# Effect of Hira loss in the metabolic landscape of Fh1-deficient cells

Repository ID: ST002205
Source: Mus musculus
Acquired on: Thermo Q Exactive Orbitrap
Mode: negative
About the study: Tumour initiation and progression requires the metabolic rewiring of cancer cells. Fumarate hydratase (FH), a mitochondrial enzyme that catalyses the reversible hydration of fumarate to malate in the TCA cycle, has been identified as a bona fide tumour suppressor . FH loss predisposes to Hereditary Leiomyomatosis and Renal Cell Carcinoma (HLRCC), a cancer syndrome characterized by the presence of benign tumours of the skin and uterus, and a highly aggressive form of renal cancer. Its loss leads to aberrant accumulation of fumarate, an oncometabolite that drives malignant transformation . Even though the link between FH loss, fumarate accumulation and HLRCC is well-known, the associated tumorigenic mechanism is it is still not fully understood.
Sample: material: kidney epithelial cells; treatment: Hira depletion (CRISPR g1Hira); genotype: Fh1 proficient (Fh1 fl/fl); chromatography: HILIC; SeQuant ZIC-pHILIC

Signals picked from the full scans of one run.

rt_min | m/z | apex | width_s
11.20 | 127.052 | 1.3e5 | 24
11.20 | 141.067 | 1.1e5 | 18
11.20 | 263.039 | 1.0e5 | 5
11.20 | 110.985 | 9.9e4 | 9
11.22 | 277.034 | 5.9e5 | 8
11.22 | 242.052 | 4.5e5 | 15
11.22 | 363.099 | 3.9e5 | 10
11.22 | 329.125 | 3.6e5 | 21
11.22 | 349.163 | 3.3e5 | 15
11.22 | 125.900 | 2.7e5 | 39
11.22 | 78.919 | 2.6e5 | 21
11.22 | 74.025 | 2.3e5 | 39
11.22 | 328.059 | 2.2e5 | 21
11.22 | 445.084 | 2.1e5 | 7
11.22 | 547.171 | 1.9e5 | 8
11.22 | 259.083 | 1.3e5 | 21
11.22 | 214.072 | 1.2e5 | 42
11.22 | 242.104 | 1.0e5 | 21
11.22 | 554.159 | 9.2e4 | 7
11.22 | 97.030 | 9.2e4 | 29
11.22 | 93.019 | 9.0e4 | 37
11.22 | 239.023 | 8.8e4 | 15
11.22 | 91.778 | 8.7e4 | 6
11.24 | 248.984 | 1.2e6 | 8
11.24 | 361.008 | 1.1e6 | 12
11.24 | 166.015 | 1.0e6 | 10
11.24 | 222.062 | 9.0e5 | 10
11.24 | 351.071 | 7.8e5 | 7
11.24 | 122.025 | 7.4e5 | 12
11.24 | 258.983 | 7.0e5 | 14
11.24 | 215.057 | 6.8e5 | 23
11.24 | 253.051 | 6.8e5 | 8
11.24 | 260.981 | 6.3e5 | 14
11.24 | 113.025 | 4.1e5 | 17
11.24 | 212.963 | 4.1e5 | 8
11.24 | 478.091 | 4.0e5 | 9
11.24 | 243.088 | 2.5e5 | 23
11.24 | 325.126 | 2.5e5 | 13
11.24 | 360.012 | 2.4e5 | 12
11.24 | 111.009 | 2.1e5 | 45
11.24 | 321.088 | 2.1e5 | 16
11.24 | 278.982 | 2.0e5 | 10
11.24 | 326.125 | 1.8e5 | 22
11.24 | 216.088 | 1.7e5 | 20
11.24 | 363.075 | 1.5e5 | 7
11.24 | 217.072 | 1.5e5 | 13
11.24 | 354.073 | 1.4e5 | 10
11.24 | 192.023 | 1.3e5 | 22
11.24 | 288.067 | 1.3e5 | 14
11.24 | 231.052 | 1.3e5 | 27
11.24 | 183.083 | 1.2e5 | 42
11.24 | 125.097 | 1.2e5 | 31
11.24 | 418.173 | 1.1e5 | 15
11.24 | 390.145 | 1.0e5 | 7
11.24 | 168.067 | 9.8e4 | 25
11.24 | 369.122 | 9.4e4 | 12
11.24 | 256.237 | 9.0e4 | 31
11.26 | 346.057 | 7.5e5 | 12
11.26 | 193.036 | 4.6e5 | 15
11.26 | 261.073 | 4.3e5 | 8
11.26 | 129.056 | 3.9e5 | 49
11.26 | 300.050 | 3.6e5 | 10
11.26 | 265.149 | 2.9e5 | 23
11.26 | 310.130 | 1.8e5 | 20
11.26 | 417.189 | 1.7e5 | 13
11.26 | 148.044 | 1.4e5 | 43
11.26 | 352.997 | 1.2e5 | 8
11.26 | 185.093 | 1.2e5 | 17
11.26 | 311.114 | 1.1e5 | 18
11.26 | 573.211 | 9.5e4 | 9
11.26 | 188.057 | 9.3e4 | 17
11.26 | 155.002 | 9.0e4 | 24
11.28 | 177.092 | 1.0e5 | 20
11.28 | 159.078 | 9.8e4 | 9
11.28 | 94.038 | 9.6e4 | 27
11.30 | 73.029 | 7.3e5 | 14
11.30 | 129.033 | 4.2e5 | 28
11.30 | 326.962 | 2.0e5 | 14
11.30 | 88.988 | 1.6e5 | 21
11.30 | 164.036 | 1.6e5 | 22
11.30 | 145.051 | 1.5e5 | 44
11.30 | 296.114 | 1.4e5 | 20
11.30 | 215.093 | 1.2e5 | 22
11.32 | 165.020 | 9.8e5 | 27
11.32 | 103.999 | 9.0e5 | 32
11.32 | 183.975 | 8.6e5 | 10
11.32 | 171.041 | 1.8e5 | 12
11.32 | 154.037 | 1.5e5 | 17
11.32 | 269.104 | 1.3e5 | 28
11.32 | 135.030 | 1.1e5 | 5
11.32 | 217.036 | 9.1e4 | 42
11.34 | 258.039 | 8.3e5 | 10
11.34 | 201.041 | 1.4e5 | 37
11.34 | 175.061 | 1.0e5 | 22
11.34 | 120.013 | 1.0e5 | 9
11.36 | 133.014 | 5.1e5 | 23
11.36 | 172.025 | 4.1e5 | 22
11.36 | 211.062 | 1.1e5 | 27
11.38 | 73.029 | 7.7e5 | 16
11.38 | 103.004 | 3.1e5 | 16
